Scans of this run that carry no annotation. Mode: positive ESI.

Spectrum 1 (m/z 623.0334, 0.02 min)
289.9438 (52) / 331.9549 (78) / 351.9594 (72) / 393.9704 (162) / 413.9778 (101) / 415.9730 (95) / 455.9880 (137) / 457.9837 (51) / 475.9939 (161) / 477.9895 (272) / 478.9887 (38) / 540.0062 (803) / 541.0096 (96) / 558.0168 (235) / 623.0317 (999)

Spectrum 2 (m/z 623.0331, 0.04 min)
289.9441 (50) / 331.9537 (97) / 351.9615 (90) / 393.9707 (168) / 413.9783 (92) / 415.9738 (113) / 455.9893 (158) / 457.9852 (53) / 475.9944 (190) / 477.9893 (331) / 478.9906 (43) / 540.0060 (856) / 541.0080 (80) / 558.0167 (278) / 559.0200 (42) / 623.0322 (999)

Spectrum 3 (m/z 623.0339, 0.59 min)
287.9478 (39) / 289.9439 (60) / 291.9374 (42) / 331.9533 (100) / 351.9605 (76) / 373.9626 (41) / 393.9700 (193) / 413.9760 (119) / 415.9714 (127) / 455.9874 (192) / 457.9824 (69) / 475.9930 (190) / 477.9886 (344) / 478.9866 (42) / 540.0056 (881) / 541.0103 (94) / 558.0164 (280) / 623.0314 (999)

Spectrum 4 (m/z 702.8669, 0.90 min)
158.9641 (173) / 174.9343 (22) / 226.9510 (999) / 227.9541 (32) / 228.9570 (31) / 242.9251 (53) / 258.9017 (44) / 260.8987 (22) / 288.9167 (21) / 294.9356 (20) / 362.9260 (169) / 394.8640 (22) / 430.9128 (40) / 446.9012 (23)

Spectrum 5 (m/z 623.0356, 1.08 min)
289.9440 (45) / 290.9280 (40) / 331.9529 (99) / 351.9595 (76) / 353.9548 (47) / 373.9635 (42) / 393.9714 (155) / 413.9757 (115) / 415.9720 (122) / 455.9886 (197) / 457.9818 (44) / 475.9929 (203) / 477.9907 (338) / 478.9876 (38) / 540.0057 (828) / 541.0078 (111) / 558.0166 (274) / 623.0323 (999)

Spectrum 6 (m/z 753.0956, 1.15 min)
115.0931 (60) / 131.1181 (303) / 132.0643 (311) / 132.1197 (98) / 133.0680 (43) / 190.9722 (37) / 214.1270 (50) / 307.9837 (39) / 364.8286 (40) / 382.8527 (43) / 477.9935 (41) / 488.4086 (51) / 511.9063 (51) / 516.4180 (55) / 539.9979 (77) / 602.0309 (57) / 622.0276 (999) / 623.0436 (164) / 633.7164 (56) / 662.7056 (38) / 705.9752 (44) / 749.9388 (37)

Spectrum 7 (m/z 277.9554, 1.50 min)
109.0992 (50) / 144.8633 (57) / 153.9757 (53) / 171.0908 (58) / 191.0838 (52) / 191.9149 (74) / 208.9037 (184) / 213.1239 (69) / 216.0840 (59) / 222.1141 (60) / 223.8098 (61) / 225.8969 (68) / 226.9110 (160) / 242.9220 (57) / 242.9523 (74) / 244.9253 (403) / 262.9341 (999) / 263.9312 (90) / 264.9299 (65)

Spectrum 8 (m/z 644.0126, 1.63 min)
245.9438 (44) / 309.9276 (67) / 334.9269 (50) / 350.8162 (43) / 388.7624 (58) / 392.8631 (49) / 550.8644 (46) / 584.2170 (64) / 602.0228 (141) / 644.0122 (999)

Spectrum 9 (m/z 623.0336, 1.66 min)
125.9913 (39) / 289.9435 (47) / 291.9386 (41) / 331.9521 (88) / 333.9489 (46) / 351.9596 (77) / 353.9547 (46) / 393.9702 (201) / 395.9678 (38) / 413.9774 (122) / 415.9721 (132) / 455.9856 (181) / 457.9804 (64) / 475.9932 (175) / 477.9883 (355) / 478.9866 (38) / 540.0065 (883) / 541.0080 (111) / 558.0163 (358) / 623.0320 (999)

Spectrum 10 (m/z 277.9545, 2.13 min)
124.0920 (61) / 155.9488 (60) / 168.0314 (51) / 194.0999 (61) / 196.8557 (49) / 202.8667 (53) / 226.9115 (59) / 229.0968 (59) / 230.9475 (51) / 239.9931 (71) / 242.9682 (51) / 244.9260 (281) / 246.9138 (79) / 249.9177 (66) / 260.9236 (51) / 261.9770 (74) / 262.9354 (999) / 263.9267 (131)

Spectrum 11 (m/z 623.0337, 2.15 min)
125.9911 (40) / 269.9376 (41) / 289.9442 (68) / 290.9280 (37) / 291.9377 (37) / 331.9551 (125) / 351.9601 (66) / 353.9567 (40) / 393.9706 (196) / 413.9765 (130) / 415.9743 (137) / 455.9866 (194) / 457.9829 (55) / 475.9931 (190) / 477.9893 (337) / 478.9950 (45) / 540.0062 (896) / 541.0100 (101) / 558.0156 (294) / 559.0214 (42) / 623.0319 (999)

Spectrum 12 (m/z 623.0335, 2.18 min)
269.9373 (45) / 289.9403 (46) / 309.9491 (37) / 331.9532 (93) / 351.9607 (64) / 393.9716 (184) / 395.9648 (39) / 413.9776 (122) / 415.9745 (115) / 455.9863 (152) / 457.9832 (46) / 475.9945 (195) / 477.9893 (338) / 540.0065 (922) / 541.0067 (102) / 558.0166 (274) / 623.0322 (999)

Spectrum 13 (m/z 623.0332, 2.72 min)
287.9471 (41) / 289.9427 (52) / 290.9264 (52) / 291.9363 (40) / 331.9518 (118) / 333.9515 (43) / 351.9592 (91) / 353.9539 (50) / 393.9702 (215) / 395.9671 (42) / 413.9762 (130) / 415.9715 (110) / 455.9864 (169) / 457.9833 (52) / 475.9929 (223) / 477.9879 (339) / 540.0063 (941) / 541.0087 (116) / 558.0165 (304) / 623.0308 (999)

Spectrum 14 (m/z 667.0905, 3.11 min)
477.9843 (43) / 478.0359 (20) / 540.0027 (135) / 622.0292 (999) / 623.0325 (139)

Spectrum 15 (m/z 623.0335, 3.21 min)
274.9302 (42) / 289.9430 (66) / 290.9261 (43) / 291.9376 (52) / 311.9507 (43) / 329.9584 (39) / 331.9543 (83) / 351.9580 (87) / 353.9542 (60) / 373.9628 (40) / 393.9706 (217) / 395.9674 (42) / 413.9771 (110) / 415.9728 (133) / 455.9865 (159) / 457.9821 (76) / 475.9935 (195) / 477.9895 (359) / 540.0063 (909) / 541.0087 (133) / 558.0172 (305) / 623.0314 (999)

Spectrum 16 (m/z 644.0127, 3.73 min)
336.9951 (60) / 383.0460 (58) / 410.7912 (45) / 468.1327 (47) / 490.3091 (46) / 506.8120 (44) / 547.8026 (53) / 602.0145 (136) / 644.0142 (999)

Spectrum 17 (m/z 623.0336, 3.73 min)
269.9370 (47) / 287.9452 (45) / 289.9445 (58) / 291.9389 (46) / 331.9529 (87) / 351.9603 (98) / 353.9558 (53) / 373.9626 (43) / 393.9695 (190) / 395.9660 (50) / 413.9781 (117) / 415.9720 (106) / 455.9882 (138) / 457.9823 (51) / 475.9936 (201) / 477.9892 (320) / 478.9814 (49) / 540.0056 (867) / 541.0109 (75) / 558.0174 (312) / 559.0223 (45) / 623.0306 (999)

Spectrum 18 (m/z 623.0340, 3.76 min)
269.9387 (39) / 289.9435 (51) / 290.9293 (40) / 331.9537 (90) / 351.9606 (61) / 353.9517 (37) / 373.9645 (38) / 393.9696 (178) / 413.9764 (119) / 415.9719 (133) / 455.9871 (148) / 457.9829 (42) / 475.9929 (203) / 477.9891 (311) / 540.0049 (821) / 541.0090 (109) / 558.0189 (279) / 559.0185 (50) / 623.0326 (999)

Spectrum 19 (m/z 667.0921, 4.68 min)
222.9677 (22) / 363.2966 (20) / 477.9792 (29) / 540.0079 (101) / 622.0272 (999) / 622.2003 (24) / 623.0334 (142) / 624.0316 (34)

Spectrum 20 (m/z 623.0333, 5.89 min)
125.9916 (38) / 287.9509 (40) / 289.9435 (62) / 290.9260 (39) / 331.9537 (94) / 333.9502 (45) / 351.9598 (69) / 393.9702 (167) / 413.9771 (134) / 415.9722 (101) / 455.9876 (160) / 457.9814 (44) / 475.9934 (170) / 477.9886 (321) / 478.9828 (40) / 540.0065 (873) / 541.0105 (121) / 558.0173 (245) / 623.0323 (999)

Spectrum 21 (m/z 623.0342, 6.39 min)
287.9473 (54) / 289.9428 (50) / 291.9402 (41) / 329.9605 (48) / 331.9563 (117) / 333.9480 (43) / 351.9593 (71) / 353.9560 (43) / 373.9642 (39) / 393.9711 (238) / 413.9767 (134) / 415.9745 (119) / 455.9854 (174) / 457.9812 (47) / 475.9943 (205) / 477.9885 (345) / 478.9831 (39) / 540.0058 (913) / 541.0096 (100) / 558.0180 (298) / 559.0166 (48) / 623.0328 (999)

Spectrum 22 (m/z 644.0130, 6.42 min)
300.9559 (77) / 338.8772 (53) / 398.0172 (76) / 422.8062 (59) / 506.7349 (53) / 555.7737 (50) / 602.0113 (73) / 644.0141 (999)

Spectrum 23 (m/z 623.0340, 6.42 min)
269.9360 (49) / 287.9477 (41) / 289.9406 (53) / 290.9246 (38) / 291.9394 (45) / 331.9541 (108) / 351.9609 (67) / 353.9567 (36) / 373.9647 (42) / 393.9696 (192) / 395.9672 (38) / 413.9771 (140) / 415.9726 (109) / 455.9874 (182) / 457.9827 (54) / 475.9949 (171) / 477.9890 (348) / 540.0060 (803) / 541.0085 (97) / 558.0167 (264) / 623.0319 (999)

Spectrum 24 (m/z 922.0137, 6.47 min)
303.0894 (35) / 337.8733 (32) / 622.0283 (36) / 677.9826 (31) / 789.9910 (52) / 922.0110 (999)

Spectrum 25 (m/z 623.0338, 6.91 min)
125.9918 (37) / 269.9369 (39) / 287.9482 (44) / 289.9412 (64) / 329.9565 (36) / 331.9536 (131) / 333.9482 (36) / 351.9605 (96) / 353.9541 (53) / 393.9711 (188) / 413.9778 (109) / 415.9720 (113) / 455.9872 (191) / 457.9879 (67) / 475.9947 (183) / 477.9903 (320) / 478.9835 (35) / 540.0073 (819) / 541.0073 (117) / 558.0160 (282) / 623.0323 (999)

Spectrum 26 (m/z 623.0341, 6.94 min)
289.9425 (68) / 290.9270 (40) / 329.9592 (43) / 331.9532 (131) / 333.9495 (39) / 351.9598 (88) / 353.9538 (40) / 373.9670 (46) / 393.9708 (173) / 395.9665 (46) / 413.9769 (115) / 415.9742 (98) / 455.9887 (188) / 457.9807 (66) / 475.9938 (177) / 477.9915 (326) / 478.9890 (37) / 540.0074 (940) / 541.0082 (108) / 558.0153 (298) / 559.0178 (40) / 623.0323 (999)

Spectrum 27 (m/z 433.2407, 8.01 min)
103.1276 (147) / 112.0760 (148) / 164.1073 (120) / 182.1179 (69) / 183.1029 (194) / 221.1260 (90) / 221.1641 (84) / 222.1497 (170) / 223.0977 (71) / 223.1566 (97) / 243.0991 (80) / 249.1607 (201) / 250.1597 (131) / 251.1631 (95) / 260.0978 (122) / 267.1706 (155) / 374.0991 (75) / 387.1954 (999) / 388.1441 (71) / 388.1868 (676) / 389.1839 (257) / 433.2436 (501)

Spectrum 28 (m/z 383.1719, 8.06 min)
107.0497 (24) / 140.0698 (35) / 165.0790 (21) / 191.1028 (22) / 201.9612 (21) / 229.0930 (25) / 230.1035 (94) / 235.1173 (128) / 236.1228 (29) / 243.1170 (72) / 244.1207 (33) / 247.1016 (26) / 252.1487 (27) / 258.1232 (450) / 259.1284 (77) / 282.7982 (27) / 304.1997 (23) / 310.1499 (89) / 314.1114 (131) / 328.0628 (24) / 355.1752 (62) / 383.1719 (999)

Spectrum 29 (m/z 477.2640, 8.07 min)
116.0731 (63) / 180.1036 (113) / 187.1009 (78) / 189.0861 (114) / 191.0875 (64) / 197.1287 (92) / 206.0777 (61) / 232.1540 (69) / 266.1764 (161) / 267.1096 (72) / 276.1548 (121) / 294.1686 (203) / 304.8777 (64) / 312.1806 (71) / 339.2253 (68) / 384.1858 (60) / 386.2036 (65) / 414.1889 (74) / 421.7256 (65) / 432.2019 (999) / 433.2054 (214) / 477.2636 (752)

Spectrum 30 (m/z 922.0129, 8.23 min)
141.1071 (54) / 267.0636 (62) / 273.9138 (61) / 283.1116 (50) / 297.1474 (49) / 298.1235 (52) / 301.2199 (48) / 316.9769 (47) / 382.9461 (65) / 391.2536 (68) / 592.2458 (45) / 597.5891 (57) / 602.0284 (53) / 622.0428 (50) / 634.7840 (62) / 644.0106 (124) / 649.2246 (52) / 663.1568 (47) / 755.9058 (71) / 762.8817 (53) / 828.9935 (56) / 922.0095 (999)

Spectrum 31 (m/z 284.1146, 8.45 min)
103.0562 (131) / 105.0692 (33) / 107.0497 (81) / 114.0913 (26) / 119.0395 (35) / 122.0681 (27) / 131.0520 (99) / 136.0619 (760) / 136.0935 (25) / 137.0540 (46) / 148.0594 (98) / 170.9937 (34) / 181.0588 (67) / 183.1142 (29) / 184.8013 (23) / 206.0745 (24) / 215.9340 (27) / 222.1602 (24) / 227.1446 (40) / 259.1140 (25) / 267.9046 (25) / 284.1138 (999)

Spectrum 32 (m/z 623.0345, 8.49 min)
125.9913 (44) / 267.9415 (42) / 269.9341 (52) / 274.9334 (45) / 289.9447 (81) / 290.9268 (46) / 291.9406 (49) / 329.9599 (43) / 331.9536 (131) / 351.9605 (85) / 393.9705 (221) / 395.9682 (44) / 413.9764 (154) / 415.9736 (125) / 455.9862 (209) / 457.9838 (61) / 475.9942 (218) / 477.9894 (334) / 540.0053 (962) / 541.0077 (107) / 558.0165 (311) / 623.0316 (999)

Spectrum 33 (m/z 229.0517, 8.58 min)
98.0601 (49) / 107.0541 (105) / 113.0379 (52) / 123.0742 (49) / 125.0705 (356) / 144.1030 (55) / 153.0598 (57) / 153.1009 (96) / 153.1364 (53) / 155.0699 (55) / 156.1034 (58) / 157.1347 (54) / 177.0877 (48) / 180.9788 (66) / 181.0962 (999) / 182.0986 (93) / 186.1263 (46) / 192.9455 (62) / 202.9666 (78) / 203.9643 (47) / 214.0719 (54) / 218.0045 (51)

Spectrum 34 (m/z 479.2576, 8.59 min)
115.0891 (97) / 120.0805 (75) / 140.0695 (73) / 181.0949 (212) / 198.1252 (119) / 199.1095 (75) / 209.0894 (258) / 211.1415 (82) / 217.1161 (202) / 219.1101 (75) / 226.1216 (156) / 261.1225 (999) / 262.1244 (201) / 296.1576 (84) / 309.1826 (98) / 314.1738 (390) / 323.1684 (141) / 348.1121 (79) / 406.2073 (197) / 434.2027 (216) / 436.2562 (160) / 477.2650 (87)

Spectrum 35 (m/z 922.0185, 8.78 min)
132.9879 (608) / 233.1242 (837) / 251.1317 (668) / 267.1085 (857) / 338.1370 (581) / 348.0785 (587) / 384.9087 (655) / 450.0577 (594) / 469.0178 (682) / 498.2248 (911) / 513.0234 (581) / 543.1074 (851) / 584.0096 (655) / 585.3132 (756) / 602.0345 (581) / 603.3835 (567) / 639.2497 (722) / 644.0010 (999) / 706.9360 (567) / 812.8101 (581) / 838.6611 (581) / 920.4537 (898)

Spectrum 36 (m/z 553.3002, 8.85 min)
116.0732 (93) / 175.0317 (56) / 181.0905 (58) / 194.1087 (86) / 195.0761 (73) / 213.0829 (160) / 230.1119 (999) / 231.1136 (88) / 244.1344 (67) / 245.1301 (155) / 296.1897 (56) / 300.0778 (56) / 301.1174 (56) / 303.1200 (82) / 305.1135 (67) / 315.1211 (65) / 339.1070 (63) / 348.7643 (56) / 367.0959 (83) / 391.2021 (56) / 432.9663 (60) / 508.1922 (58)

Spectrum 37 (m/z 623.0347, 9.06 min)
269.9393 (45) / 289.9435 (80) / 329.9580 (42) / 331.9536 (117) / 333.9482 (37) / 351.9602 (105) / 352.9426 (39) / 353.9545 (47) / 373.9686 (38) / 393.9706 (195) / 395.9656 (41) / 413.9771 (149) / 415.9710 (111) / 455.9885 (182) / 457.9829 (67) / 475.9937 (218) / 477.9904 (376) / 540.0060 (883) / 541.0082 (109) / 558.0168 (284) / 623.0324 (999)

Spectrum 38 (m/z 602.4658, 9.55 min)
107.0493 (46) / 166.0603 (66) / 179.1392 (39) / 224.0080 (41) / 237.1345 (36) / 251.1497 (435) / 292.8579 (45) / 311.1469 (45) / 312.1317 (45) / 320.0072 (55) / 323.2475 (38) / 327.7800 (57) / 341.9944 (39) / 351.2184 (45) / 395.1715 (40) / 409.0637 (38) / 419.7429 (50) / 521.0872 (39) / 577.8094 (38) / 585.4284 (48) / 599.2166 (44) / 602.4631 (999)

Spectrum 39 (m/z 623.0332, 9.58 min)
287.9472 (47) / 289.9418 (85) / 290.9280 (52) / 311.9496 (56) / 329.9565 (55) / 331.9533 (116) / 333.9510 (58) / 351.9605 (101) / 353.9551 (54) / 371.9679 (46) / 393.9710 (247) / 395.9701 (52) / 413.9781 (122) / 415.9721 (167) / 455.9884 (216) / 457.9846 (80) / 475.9944 (233) / 477.9894 (334) / 540.0059 (964) / 541.0073 (99) / 558.0163 (385) / 623.0315 (999)

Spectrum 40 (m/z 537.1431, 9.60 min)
159.0135 (55) / 177.0223 (436) / 178.0298 (49) / 195.0329 (896) / 196.0358 (72) / 205.0188 (134) / 211.0339 (51) / 213.0447 (204) / 223.0279 (355) / 232.0466 (57) / 241.0374 (999) / 242.0443 (63) / 251.0242 (43) / 259.0522 (71) / 288.0520 (53) / 325.0721 (265) / 343.0951 (45) / 353.0711 (402) / 371.0810 (278) / 372.0804 (72) / 389.0887 (213) / 390.0920 (72)

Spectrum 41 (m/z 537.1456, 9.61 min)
159.0132 (104) / 177.0226 (577) / 178.0263 (95) / 195.0322 (999) / 205.0199 (132) / 209.0262 (45) / 211.0400 (67) / 213.0424 (172) / 214.0323 (73) / 223.0284 (498) / 224.0324 (62) / 232.0335 (52) / 241.0376 (856) / 242.0439 (53) / 307.0583 (44) / 325.0741 (272) / 326.0771 (74) / 353.0683 (373) / 371.0804 (343) / 372.0830 (55) / 388.1602 (45) / 389.0904 (206)

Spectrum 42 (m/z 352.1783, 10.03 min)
103.0531 (71) / 107.0512 (43) / 108.0496 (36) / 113.0774 (41) / 119.0500 (40) / 131.0901 (37) / 136.0684 (135) / 137.0693 (41) / 148.0609 (65) / 167.0676 (39) / 174.0559 (40) / 202.9869 (51) / 278.9554 (44) / 282.2802 (36) / 284.1125 (999) / 285.1154 (128) / 287.1463 (39) / 293.1259 (36) / 296.1126 (230) / 297.1140 (75) / 311.1302 (42) / 352.1783 (41)

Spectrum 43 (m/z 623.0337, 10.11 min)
245.9362 (38) / 269.9366 (39) / 289.9436 (73) / 290.9252 (41) / 329.9579 (37) / 331.9544 (113) / 351.9597 (51) / 373.9626 (38) / 393.9713 (243) / 395.9679 (50) / 413.9769 (160) / 415.9742 (121) / 455.9878 (193) / 457.9832 (82) / 475.9934 (161) / 477.9898 (307) / 478.9853 (49) / 540.0053 (930) / 541.0091 (108) / 558.0153 (263) / 623.0311 (999)

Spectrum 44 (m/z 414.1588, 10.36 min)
103.0544 (130) / 104.0589 (56) / 107.0853 (245) / 115.9616 (54) / 119.0857 (999) / 120.0876 (76) / 120.1204 (56) / 131.0449 (71) / 135.0826 (141) / 182.0478 (179) / 237.0651 (60) / 248.0951 (69) / 271.1166 (72) / 284.0865 (54) / 312.0827 (71) / 330.1093 (366) / 343.1037 (54) / 353.1017 (60) / 355.1469 (60) / 366.3382 (95) / 378.1586 (60) / 396.1540 (165)

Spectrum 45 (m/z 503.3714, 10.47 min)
108.0810 (45) / 111.1149 (29) / 112.1083 (39) / 115.9661 (27) / 129.0948 (31) / 135.0334 (33) / 142.9998 (27) / 145.0496 (26) / 149.1289 (30) / 152.0567 (999) / 153.0422 (105) / 165.1680 (27) / 237.1477 (27) / 285.0335 (30) / 331.1233 (48) / 333.2728 (27) / 441.2344 (27) / 458.3584 (31) / 486.3424 (443) / 487.3492 (105) / 500.2669 (27) / 503.3692 (198)

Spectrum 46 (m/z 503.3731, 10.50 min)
123.1220 (29) / 133.1037 (27) / 136.0137 (32) / 152.0560 (999) / 153.0331 (29) / 153.0614 (46) / 169.1549 (30) / 179.0742 (28) / 209.1876 (26) / 239.0845 (42) / 250.0947 (27) / 255.0538 (27) / 264.9614 (29) / 285.1087 (28) / 289.2784 (33) / 318.2787 (27) / 335.2945 (89) / 411.9735 (28) / 444.3307 (26) / 486.3401 (485) / 487.3511 (96) / 503.3695 (266)

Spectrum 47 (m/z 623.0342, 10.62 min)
125.9921 (48) / 245.9377 (50) / 247.9330 (50) / 269.9358 (51) / 289.9438 (78) / 309.9541 (55) / 331.9536 (140) / 351.9602 (106) / 352.9450 (52) / 373.9656 (57) / 393.9703 (257) / 413.9772 (150) / 415.9729 (119) / 455.9879 (219) / 457.9850 (61) / 475.9924 (220) / 477.9899 (385) / 478.9863 (51) / 540.0042 (999) / 541.0090 (125) / 558.0153 (356) / 623.0316 (977)

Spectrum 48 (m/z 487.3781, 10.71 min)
112.0927 (53) / 123.0457 (64) / 135.0804 (117) / 136.0617 (999) / 137.0456 (726) / 138.0814 (47) / 145.0457 (52) / 159.1162 (61) / 173.1004 (55) / 175.1461 (52) / 200.1074 (66) / 210.0950 (58) / 235.1655 (52) / 239.1558 (59) / 318.2943 (51) / 335.2942 (63) / 434.7701 (54) / 444.3488 (108) / 471.3230 (139) / 472.3368 (76) / 485.1183 (60) / 487.3773 (179)

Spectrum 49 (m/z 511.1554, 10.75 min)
117.9604 (275) / 136.0933 (269) / 148.0856 (232) / 149.0604 (247) / 159.0261 (406) / 185.1344 (284) / 208.9219 (263) / 213.0683 (257) / 219.9422 (290) / 227.1572 (232) / 230.1108 (247) / 242.2369 (342) / 263.1283 (241) / 271.1223 (241) / 273.0327 (290) / 300.7381 (336) / 306.1081 (498) / 328.0896 (296) / 374.3063 (260) / 421.1559 (513) / 465.2812 (330) / 511.1600 (999)

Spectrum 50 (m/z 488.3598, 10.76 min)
109.1009 (27) / 135.1167 (24) / 136.0603 (89) / 137.0458 (999) / 209.1946 (26) / 317.2829 (23) / 335.2882 (34) / 443.3359 (61) / 444.3466 (48) / 446.3532 (37) / 471.3307 (380) / 472.3358 (148) / 473.3445 (32) / 488.3535 (70)

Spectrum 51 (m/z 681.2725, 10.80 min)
172.1144 (79) / 225.0730 (68) / 251.1285 (81) / 253.0313 (72) / 271.1175 (71) / 277.1053 (71) / 301.1592 (69) / 303.1607 (76) / 321.2403 (72) / 325.1794 (85) / 339.1350 (72) / 351.2131 (89) / 354.9955 (118) / 360.9927 (68) / 437.1947 (268) / 459.0739 (80) / 551.0068 (70) / 591.2841 (227) / 593.2831 (99) / 635.2648 (146) / 678.4688 (68) / 681.2759 (999)

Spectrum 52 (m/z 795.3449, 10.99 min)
112.0866 (44) / 115.0751 (50) / 132.9833 (41) / 195.0990 (40) / 204.0997 (39) / 239.0953 (40) / 248.9943 (42) / 271.0706 (40) / 274.1000 (46) / 287.1427 (46) / 313.0623 (40) / 410.3121 (41) / 426.1666 (41) / 447.2599 (41) / 450.3000 (46) / 479.2375 (129) / 480.2307 (97) / 510.2806 (40) / 519.1414 (40) / 705.3431 (66) / 749.3279 (47) / 795.3455 (999)

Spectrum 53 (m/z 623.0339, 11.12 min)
269.9388 (50) / 290.9270 (75) / 291.9346 (36) / 311.9494 (41) / 331.9544 (98) / 351.9594 (77) / 353.9538 (49) / 354.9381 (42) / 373.9633 (51) / 393.9694 (177) / 395.9673 (74) / 413.9766 (80) / 415.9745 (135) / 416.9575 (45) / 455.9895 (135) / 457.9861 (74) / 475.9913 (137) / 477.9901 (352) / 540.0054 (819) / 541.0081 (108) / 558.0185 (264) / 623.0332 (999)

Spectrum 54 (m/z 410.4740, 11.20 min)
118.0789 (61) / 121.1052 (47) / 124.0457 (49) / 151.0274 (48) / 157.0166 (71) / 159.9782 (70) / 165.0811 (48) / 171.0105 (54) / 172.0108 (79) / 173.0253 (57) / 174.9711 (96) / 175.9700 (103) / 176.9848 (56) / 177.1661 (68) / 195.9805 (48) / 209.0367 (49) / 209.0760 (60) / 295.0368 (47) / 317.2839 (52) / 367.1900 (66) / 408.2790 (98) / 410.4716 (999)

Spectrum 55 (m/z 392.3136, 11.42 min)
95.0897 (211) / 121.1039 (109) / 129.1237 (122) / 157.0982 (88) / 179.1731 (92) / 197.1341 (80) / 199.1519 (102) / 226.0851 (79) / 231.1651 (95) / 236.1602 (85) / 250.1758 (130) / 261.1378 (89) / 276.2474 (111) / 277.1847 (84) / 303.0204 (80) / 304.2656 (119) / 305.1772 (93) / 339.3040 (106) / 346.2175 (95) / 348.2240 (102) / 390.3089 (245) / 392.3147 (999)

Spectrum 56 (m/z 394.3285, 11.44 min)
95.0845 (57) / 105.0297 (44) / 117.0547 (41) / 149.0242 (130) / 157.0992 (45) / 163.1013 (43) / 175.1283 (41) / 185.0494 (45) / 194.0475 (55) / 195.1085 (52) / 219.1066 (50) / 236.1546 (111) / 250.1844 (42) / 251.1284 (44) / 275.1993 (54) / 320.1512 (45) / 349.2131 (64) / 376.2696 (42) / 376.3806 (51) / 392.1878 (48) / 392.3110 (634) / 394.3307 (999)

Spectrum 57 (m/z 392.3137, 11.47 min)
120.0421 (48) / 149.0897 (53) / 150.0873 (49) / 163.1076 (46) / 164.8980 (43) / 166.0947 (42) / 177.1383 (65) / 181.0637 (57) / 187.0763 (37) / 224.0475 (44) / 225.0377 (35) / 225.9406 (49) / 250.1794 (66) / 252.1833 (45) / 255.1001 (50) / 333.2448 (37) / 335.3117 (38) / 390.2996 (128) / 392.3119 (999)

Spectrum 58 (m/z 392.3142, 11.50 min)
96.9226 (56) / 109.0643 (80) / 114.0911 (63) / 129.0570 (58) / 137.0786 (63) / 144.1117 (61) / 150.0937 (65) / 152.1037 (58) / 153.0383 (61) / 198.8574 (58) / 241.2158 (62) / 250.1710 (79) / 280.1855 (58) / 283.1988 (63) / 347.2227 (56) / 348.2186 (74) / 351.0450 (57) / 352.9637 (70) / 375.2279 (58) / 390.2181 (67) / 390.3031 (87) / 392.3138 (999)

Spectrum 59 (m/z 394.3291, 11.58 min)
95.0880 (18) / 97.0631 (14) / 107.0498 (19) / 123.0772 (16) / 160.1211 (18) / 193.0899 (14) / 193.1199 (14) / 205.1195 (14) / 207.1045 (13) / 223.0959 (14) / 265.1506 (15) / 287.0719 (13) / 291.1690 (16) / 301.1931 (16) / 323.1729 (13) / 336.2252 (22) / 349.2185 (15) / 357.2924 (13) / 360.1940 (13) / 388.3890 (14) / 392.3125 (221) / 394.3279 (999)

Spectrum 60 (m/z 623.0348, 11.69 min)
287.9527 (44) / 289.9412 (40) / 290.9227 (33) / 325.2123 (33) / 331.9531 (88) / 351.9638 (117) / 353.9515 (36) / 373.9681 (33) / 393.9695 (152) / 395.9663 (73) / 413.9774 (73) / 415.9710 (85) / 416.9632 (33) / 455.9883 (148) / 457.9786 (35) / 475.9914 (126) / 477.9888 (257) / 478.9922 (34) / 540.0073 (691) / 541.0051 (140) / 558.0174 (289) / 623.0315 (999)

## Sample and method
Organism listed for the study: Colostethus panamansis
Acquired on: maXis
Sample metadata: medium: R2A broth; extract: ethyl acetate; setting: ventral skin
Study: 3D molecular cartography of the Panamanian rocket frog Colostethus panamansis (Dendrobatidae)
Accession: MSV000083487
